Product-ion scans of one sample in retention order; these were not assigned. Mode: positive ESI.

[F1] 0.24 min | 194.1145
51.022,47; 52.027,12; 53.038,22; 54.047,16; 54.938,15; 55.020,5; 58.064,23; 62.018,7; 63.023,32; 65.038,6; 68.998,6; 77.036,100; 89.038,16; 90.046,29; 105.061,14; 107.046,14

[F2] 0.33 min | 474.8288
84.959,88; 90.975,21; 96.926,24; 140.914,100; 144.914,8; 168.882,25; 170.933,3

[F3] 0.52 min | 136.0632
51.004,4; 53.009,11; 53.031,2; 55.010,8; 55.023,27; 56.024,6; 63.999,2; 65.005,100; 65.027,8; 66.007,21; 67.019,6; 68.027,7; 77.005,6; 92.016,4

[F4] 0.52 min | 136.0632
50.009,15; 52.902,5; 53.008,6; 54.024,6; 55.021,75; 63.017,11; 65.006,100; 67.019,15; 75.994,7

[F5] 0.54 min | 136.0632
50.006,100; 51.014,70; 52.993,40; 53.006,70; 55.021,18; 59.921,37; 63.998,4; 65.002,99; 66.010,52; 67.016,36; 74.005,89; 77.028,59

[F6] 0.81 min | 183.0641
53.938,53; 55.939,100; 56.944,19; 56.965,37; 74.017,31; 76.026,71; 78.030,58; 97.018,56; 113.932,47

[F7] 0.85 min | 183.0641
52.005,36; 53.020,49; 63.002,36; 65.016,43; 77.015,100; 77.039,3; 79.019,32; 101.014,12; 140.020,36

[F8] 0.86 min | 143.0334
50.005,87; 51.013,22; 52.008,36; 52.994,11; 53.026,6; 55.006,18; 62.000,26; 63.008,100; 64.008,12; 65.025,82; 67.928,16; 69.018,11; 74.002,45; 75.007,36; 76.986,25; 77.024,24; 89.019,38; 91.032,19

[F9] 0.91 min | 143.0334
50.004,100; 62.005,3; 63.010,52; 65.019,4; 72.921,13; 73.999,75; 75.007,93; 76.011,12; 89.017,86; 97.989,23

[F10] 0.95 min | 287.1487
51.011,5; 52.008,16; 54.023,100; 55.031,33; 56.931,1; 59.050,4; 65.026,3; 66.975,2; 67.017,3; 68.034,2; 69.029,3; 70.012,3; 70.051,1; 73.049,4; 77.023,22; 81.029,85; 82.037,20; 83.039,7; 84.065,2; 89.019,1; 92.043,1; 94.035,1; 102.026,6; 102.904,2; 103.032,10; 104.013,2; 108.031,1; 122.043,1; 123.053,8; 128.022,4; 130.040,2; 144.981,3; 149.054,2; 166.032,2; 180.053,1

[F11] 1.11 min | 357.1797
57.021,23; 61.015,28; 67.001,7; 68.035,7; 69.016,24; 77.021,66; 78.027,22; 79.036,10; 80.034,12; 91.032,45; 93.048,78; 94.051,13; 103.029,9; 106.035,9; 107.027,7; 118.038,30; 119.879,6; 120.053,98; 121.055,22; 123.017,6; 131.027,5; 131.937,13; 152.031,7; 153.032,6; 154.021,8; 168.998,6; 181.042,6; 207.043,100; 208.053,52; 209.052,10; 220.041,9; 221.057,23; 223.072,37; 231.033,12; 235.061,6; 249.092,5

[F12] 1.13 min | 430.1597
53.030,7; 55.009,11; 56.041,11; 57.025,7; 58.021,4; 58.057,30; 59.021,2; 59.039,3; 59.058,3; 75.083,4; 79.006,1; 81.021,34; 82.023,3; 83.047,4; 84.032,2; 84.068,2; 85.034,2; 85.063,2; 86.045,3; 97.009,2; 99.052,3; 106.994,12; 109.011,20; 113.051,2; 115.066,4; 137.002,100; 138.008,5; 140.007,2; 140.092,2; 141.079,4; 147.023,2; 150.035,2; 164.047,2; 192.039,2; 192.053,1; 232.072,2

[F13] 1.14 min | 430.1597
53.032,10; 55.010,11; 56.041,14; 57.025,6; 57.045,3; 58.020,4; 58.057,22; 59.060,1; 74.048,2; 81.021,29; 83.047,1; 84.033,10; 85.064,1; 86.047,3; 91.038,2; 99.053,2; 101.054,4; 106.997,9; 108.001,2; 109.015,24; 110.018,5; 111.028,2; 114.081,1; 120.027,1; 134.048,2; 136.020,3; 137.004,100; 137.047,2; 138.005,7; 141.046,1; 146.035,2; 147.043,2; 148.023,2; 164.044,2; 192.040,2; 210.054,2

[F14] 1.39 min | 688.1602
53.024,1; 60.028,29; 61.029,1; 70.012,2; 72.059,1; 81.012,3; 106.020,1; 108.996,1; 116.004,1; 123.012,17; 124.015,1; 136.002,4; 136.988,100; 137.990,12; 138.995,1; 150.015,36; 151.021,2; 152.000,1; 154.012,1; 157.017,6; 162.008,2; 178.002,49; 179.006,5; 196.007,3; 205.991,3; 223.996,57; 224.998,5; 225.999,2; 609.672,1

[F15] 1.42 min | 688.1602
51.032,2; 59.005,1; 60.055,27; 70.042,3; 70.072,2; 81.050,4; 87.063,2; 102.079,2; 106.070,2; 107.032,1; 109.046,3; 111.078,1; 123.067,15; 125.075,2; 136.059,2; 136.069,3; 137.049,100; 138.051,6; 150.083,33; 151.087,3; 154.079,2; 157.091,7; 165.068,1; 178.085,46; 179.087,4; 196.096,4; 206.079,3; 224.098,40; 225.097,9; 226.129,1; 251.126,2; 315.144,1; 519.013,1

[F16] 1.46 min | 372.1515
55.051,25; 68.966,22; 71.990,40; 72.075,20; 77.038,41; 79.053,72; 89.036,16; 91.053,60; 93.059,31; 94.064,36; 111.091,35; 115.051,70; 116.055,46; 117.060,28; 119.072,26; 121.058,42; 142.060,22; 143.084,42; 145.080,20; 146.053,76; 159.067,24; 161.044,15; 163.025,15; 164.074,33; 167.072,28; 168.079,62; 169.085,25; 171.096,42; 186.084,45; 192.064,41; 195.089,29; 196.072,100; 201.071,48; 211.061,16; 211.107,44; 256.112,23

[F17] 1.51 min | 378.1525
58.063,5; 77.038,13; 91.055,20; 92.054,7; 102.031,6; 103.053,59; 104.048,27; 116.052,21; 117.054,7; 118.064,45; 119.067,5; 128.051,7; 130.064,43; 131.066,13; 132.076,9; 143.059,8; 145.074,50; 146.078,12; 156.053,15; 157.073,22; 158.074,4; 159.091,11; 170.069,97; 171.078,31; 172.086,79; 173.087,15; 183.071,5; 186.101,17; 195.094,4; 197.077,6; 198.064,100; 199.068,9; 200.077,12; 207.091,4; 214.091,6; 244.086,5

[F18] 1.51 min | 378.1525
57.021,6; 73.010,6; 77.020,40; 79.036,5; 91.031,11; 92.879,5; 102.022,8; 103.030,100; 104.029,13; 116.024,16; 117.031,23; 118.038,34; 128.018,8; 130.034,47; 131.028,9; 131.043,10; 132.049,11; 143.029,8; 144.022,5; 145.042,83; 146.045,16; 147.044,8; 153.003,5; 156.022,10; 157.027,25; 159.053,16; 170.030,80; 171.036,35; 172.011,5; 172.046,81; 173.051,18; 186.056,7; 198.022,94; 199.025,14; 214.046,5; 244.035,5

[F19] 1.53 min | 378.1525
61.010,5; 77.019,19; 90.010,8; 91.034,10; 103.028,100; 104.022,19; 105.002,7; 111.050,5; 116.021,20; 118.035,44; 130.032,61; 131.040,10; 132.026,6; 132.045,11; 143.025,10; 144.028,5; 145.038,56; 146.037,11; 147.043,5; 156.015,15; 157.030,14; 158.029,5; 159.051,6; 170.027,60; 171.031,19; 172.043,72; 173.042,11; 182.026,5; 183.026,6; 186.063,6; 198.015,78; 199.014,16; 200.031,5; 213.057,4; 214.044,6; 269.032,4

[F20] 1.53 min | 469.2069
57.018,2; 72.063,1; 91.028,1; 103.026,2; 116.016,1; 118.030,4; 130.031,4; 144.021,1; 145.036,3; 146.045,3; 147.056,2; 156.020,1; 157.023,2; 157.036,2; 159.047,1; 160.043,1; 170.023,9; 171.034,3; 172.040,78; 173.045,6; 182.025,3; 183.999,1; 186.052,10; 187.054,2; 198.013,100; 199.016,15; 200.028,8; 214.036,4; 225.016,2; 225.997,3; 243.022,36; 244.024,6; 250.024,1; 392.345,1

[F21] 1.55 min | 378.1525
58.021,7; 65.022,5; 77.019,19; 78.021,7; 84.051,5; 91.030,15; 93.040,5; 101.012,4; 103.026,48; 104.028,27; 105.023,4; 116.018,27; 118.033,47; 123.046,9; 128.014,5; 130.030,34; 131.030,12; 132.045,5; 142.022,4; 145.035,59; 146.041,15; 153.009,4; 156.014,14; 157.022,27; 159.046,5; 160.050,6; 165.014,5; 170.027,67; 171.029,21; 172.041,81; 173.049,12; 182.023,12; 198.010,100; 199.011,6; 200.033,4; 257.002,7

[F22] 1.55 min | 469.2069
53.023,3; 70.043,3; 79.033,3; 91.029,6; 92.032,6; 103.022,6; 120.010,3; 122.060,5; 124.992,5; 130.031,3; 138.055,4; 145.037,9; 146.045,10; 147.012,4; 157.020,7; 161.004,3; 170.030,16; 171.032,13; 172.040,93; 173.044,7; 182.041,3; 185.031,5; 186.055,3; 187.052,3; 197.023,4; 198.013,100; 199.017,26; 200.030,13; 205.041,3; 212.026,3; 214.035,3; 225.997,5; 243.023,52; 244.021,9; 285.003,3; 323.033,3

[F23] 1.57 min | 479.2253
69.052,42; 70.046,100; 77.020,18; 81.049,24; 86.074,48; 92.023,30; 98.033,24; 107.019,29; 109.046,13; 115.026,40; 129.040,49; 130.027,24; 132.044,30; 134.027,18; 136.004,41; 136.985,31; 138.019,23; 150.013,2; 151.029,3; 152.026,29; 176.015,15; 181.901,7; 183.934,41; 190.036,46; 193.032,13; 196.039,11; 209.057,23; 216.012,12; 220.996,25; 241.021,10; 249.942,20; 250.998,10

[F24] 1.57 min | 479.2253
70.046,100; 77.020,42; 81.050,38; 86.076,97; 87.079,42; 92.028,17; 105.009,9; 107.932,35; 122.030,15; 123.006,27; 130.032,43; 131.020,13; 132.048,55; 140.019,83; 144.017,17; 162.051,19; 179.000,74; 179.030,4; 189.919,69; 194.038,16; 196.032,9; 200.908,45; 201.933,10; 205.022,16; 212.070,23; 214.038,15; 219.060,8; 227.907,28; 237.042,27; 270.027,8; 276.019,14; 314.035,21; 324.064,16

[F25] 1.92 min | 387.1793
51.017,2; 53.030,1; 55.048,2; 57.024,1; 66.037,2; 67.048,1; 69.026,3; 77.029,48; 78.034,5; 79.045,35; 80.047,4; 91.043,10; 93.058,1; 98.050,1; 103.042,22; 105.058,100; 106.060,7; 117.046,3; 119.033,1; 130.058,3; 151.035,1; 156.064,2; 165.035,2; 177.038,1; 183.049,2; 344.679,1

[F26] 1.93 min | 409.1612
55.045,42; 59.042,56; 67.010,65; 67.047,34; 69.060,47; 72.037,30; 77.028,100; 93.058,35; 95.073,27; 103.042,85; 105.020,32; 105.041,29; 109.076,48; 110.043,34; 115.040,32; 117.042,37; 129.051,22; 148.024,19; 152.048,24; 167.049,27; 168.050,18; 181.072,33; 193.990,27; 205.034,32; 207.053,25; 215.059,22; 224.009,37; 226.058,26; 235.055,24; 246.088,44; 248.986,28; 263.097,17; 264.991,18; 276.052,36; 292.079,27; 307.089,41

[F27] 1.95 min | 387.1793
51.022,5; 53.037,4; 77.038,55; 78.039,2; 79.053,25; 80.055,2; 81.069,6; 84.043,3; 88.076,2; 91.052,12; 96.094,3; 97.932,4; 103.052,42; 104.062,3; 105.029,2; 105.068,100; 106.073,12; 106.976,3; 115.051,6; 116.058,6; 120.088,3; 130.040,2; 130.060,3; 141.061,2; 144.054,2; 154.063,3; 155.059,3; 158.067,3; 167.070,3; 169.071,2; 173.073,2; 210.108,2; 218.095,2; 231.086,2; 232.128,2; 255.098,2

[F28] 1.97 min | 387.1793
51.016,6; 53.032,2; 55.046,1; 65.032,5; 69.025,3; 77.029,50; 78.032,5; 79.044,48; 80.048,3; 91.042,9; 93.058,4; 103.042,20; 104.044,5; 105.057,100; 106.061,11; 119.033,1; 145.031,1

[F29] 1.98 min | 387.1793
51.018,1; 61.019,2; 65.030,1; 69.025,2; 77.030,36; 77.081,1; 78.031,3; 79.045,41; 80.048,1; 91.044,6; 93.059,2; 94.063,2; 103.042,17; 105.058,100; 106.061,4

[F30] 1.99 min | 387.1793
51.018,2; 53.032,2; 55.048,1; 65.031,3; 69.025,1; 77.030,49; 78.033,1; 79.045,40; 91.043,8; 92.046,1; 93.059,5; 103.042,16; 104.046,2; 105.058,100; 106.061,8

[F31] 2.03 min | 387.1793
51.017,6; 52.021,1; 57.025,2; 66.037,2; 69.026,4; 77.030,53; 78.032,3; 79.045,66; 80.045,3; 88.009,1; 91.044,7; 93.057,4; 103.042,21; 104.043,7; 105.058,100; 106.063,9; 130.055,1; 198.068,1; 198.104,1

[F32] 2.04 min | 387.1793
51.018,6; 53.033,3; 55.013,2; 61.004,1; 65.029,5; 66.041,2; 69.026,3; 70.057,1; 77.030,35; 78.030,2; 79.046,52; 80.049,6; 88.011,3; 91.043,6; 92.044,1; 93.059,2; 95.073,1; 98.084,2; 103.043,23; 104.046,1; 105.058,100; 106.061,5; 119.036,6; 158.976,2; 173.065,2; 244.016,1

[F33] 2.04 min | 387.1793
51.017,3; 53.032,7; 55.047,2; 65.029,6; 67.044,1; 69.025,2; 70.057,4; 77.030,37; 78.033,3; 79.044,41; 80.047,3; 81.061,1; 85.024,1; 91.043,7; 93.056,2; 98.067,1; 103.043,16; 105.057,100; 106.061,6; 139.037,1; 159.832,1; 186.054,1; 220.085,1

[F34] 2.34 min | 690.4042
80.046,33; 95.084,33; 120.037,20; 123.029,21; 128.026,38; 144.075,33; 149.068,39; 163.144,36; 174.129,29; 197.086,24; 209.087,38; 211.031,26; 211.069,74; 215.065,32; 227.098,28; 241.049,20; 241.081,26; 287.187,39; 304.186,39; 310.138,31; 314.122,26; 321.166,25; 329.217,23; 345.205,42; 345.222,20; 373.210,45; 391.222,100; 394.183,24; 402.235,52; 416.199,32; 432.246,33; 463.123,23; 478.246,41; 502.304,38; 547.303,26; 628.349,25

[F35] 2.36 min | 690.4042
55.053,35; 82.023,24; 98.059,31; 102.087,31; 118.061,28; 128.028,28; 143.076,29; 174.128,48; 181.090,36; 185.048,42; 193.052,28; 211.070,28; 215.068,27; 226.113,30; 227.094,39; 228.099,36; 241.038,39; 241.074,35; 289.184,23; 298.095,44; 303.102,26; 304.185,65; 310.135,36; 322.130,27; 323.228,28; 331.220,23; 345.202,47; 346.217,34; 373.196,56; 386.233,27; 391.218,100; 392.223,24; 405.210,25; 416.200,30; 418.215,30; 478.240,36

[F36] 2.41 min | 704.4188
82.028,13; 83.082,19; 110.019,26; 128.031,39; 181.056,23; 193.056,13; 195.104,13; 211.067,30; 234.050,21; 241.041,48; 241.115,26; 243.049,14; 324.113,14; 324.155,27; 328.144,15; 336.123,17; 345.219,23; 354.121,15; 373.206,43; 391.217,100; 392.224,35; 398.228,14; 404.196,20; 414.241,18; 415.233,18; 416.227,13; 430.225,18; 432.241,36; 435.244,21; 442.227,14; 448.237,16; 460.249,15; 461.236,22; 467.202,14; 478.251,46; 479.248,24

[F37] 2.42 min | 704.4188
57.035,15; 86.094,15; 110.019,19; 128.032,44; 135.054,14; 159.051,15; 177.062,19; 181.054,16; 196.066,14; 197.049,24; 204.114,17; 211.028,14; 211.066,30; 215.059,29; 236.093,14; 241.039,20; 241.123,17; 278.114,18; 290.175,14; 295.117,14; 304.119,17; 304.179,13; 321.168,17; 328.143,17; 345.223,18; 346.220,13; 354.159,16; 354.198,22; 373.217,45; 391.216,100; 392.218,17; 416.204,14; 460.225,32; 478.251,63; 479.253,29; 488.271,17

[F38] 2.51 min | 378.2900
55.054,47; 69.043,4; 77.037,7; 80.049,7; 81.058,5; 83.087,9; 91.041,3; 92.049,10; 93.057,33; 94.059,2; 98.096,3; 104.049,3; 106.054,4; 107.060,41; 108.062,5; 115.051,4; 117.044,6; 119.059,20; 120.064,3; 129.061,2; 130.062,5; 141.071,4; 151.058,3; 159.100,2; 166.062,7; 167.071,100; 168.078,41; 169.083,10; 183.089,16; 184.099,60; 185.104,7; 195.092,17; 196.091,3; 205.083,3; 210.099,5; 211.107,5

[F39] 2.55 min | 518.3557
57.082,83; 70.077,7; 81.050,29; 81.084,24; 86.111,28; 106.088,41; 111.136,33; 119.068,16; 136.142,14; 152.088,30; 155.108,35; 159.126,23; 174.155,100; 174.180,6; 188.126,6; 207.136,14; 215.115,13; 249.124,12; 253.086,25; 283.151,18; 326.170,9; 329.255,15; 340.247,8; 347.165,21; 389.236,11; 405.183,11; 434.463,4

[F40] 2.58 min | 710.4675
55.063,6; 56.058,8; 60.053,20; 69.081,14; 72.056,4; 73.037,4; 74.071,34; 75.074,4; 79.069,4; 81.080,5; 83.097,9; 84.056,5; 86.110,100; 87.115,8; 93.083,3; 95.102,3; 97.093,5; 98.076,6; 107.100,4; 110.075,4; 111.135,3; 121.119,7; 125.090,6; 135.136,5; 138.112,6; 143.104,3; 152.131,4; 153.088,3; 154.180,3; 155.141,3; 173.156,4; 174.163,3; 264.270,17; 265.275,4; 293.274,3; 351.316,3

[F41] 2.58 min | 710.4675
55.063,9; 56.059,11; 57.046,4; 60.055,17; 69.083,7; 74.073,17; 79.069,4; 81.083,2; 83.101,3; 86.112,100; 87.115,5; 93.086,3; 95.102,2; 97.118,4; 102.074,3; 107.107,3; 109.119,5; 113.092,2; 121.122,5; 124.098,3; 125.093,7; 128.127,4; 138.116,3; 142.145,2; 143.103,3; 152.134,3; 153.092,4; 154.185,4; 171.102,2; 173.158,7; 180.165,2; 264.277,10; 265.286,5; 292.281,4; 351.323,6; 352.326,4

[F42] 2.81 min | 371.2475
79.059,2; 91.052,2; 92.048,3; 103.039,1; 115.052,4; 122.009,2; 133.038,1; 154.071,1; 156.078,4; 157.086,18; 158.095,6; 159.097,2; 167.071,1; 169.073,2; 170.080,2; 171.100,2; 180.080,1; 182.094,6; 184.111,11; 185.075,1; 198.125,3; 233.104,2; 271.118,2; 273.131,2; 286.087,1; 308.128,2; 309.124,1; 325.162,10; 326.173,2; 337.178,2; 338.178,2; 339.185,100; 340.183,36; 341.206,1; 355.214,3; 356.221,2

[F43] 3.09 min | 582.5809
55.065,5; 57.080,100; 58.079,7; 60.051,1; 67.066,9; 68.070,6; 69.044,2; 69.081,7; 70.077,38; 71.098,37; 72.065,3; 73.041,5; 81.082,1; 83.098,8; 84.095,2; 85.113,11; 88.090,45; 93.082,3; 95.103,4; 97.118,1; 102.109,13; 106.103,3; 109.078,3; 110.125,1; 111.136,1; 135.135,2; 170.136,1; 172.135,2; 199.168,2; 200.165,2; 311.348,5; 312.355,4; 313.346,1; 314.179,1; 339.371,2; 448.541,2

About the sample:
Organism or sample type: Antarctic bacteria
MS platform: Agilent QTOF
Treatment: lipopolysaccharide (LPS)
Medium: YES
Project: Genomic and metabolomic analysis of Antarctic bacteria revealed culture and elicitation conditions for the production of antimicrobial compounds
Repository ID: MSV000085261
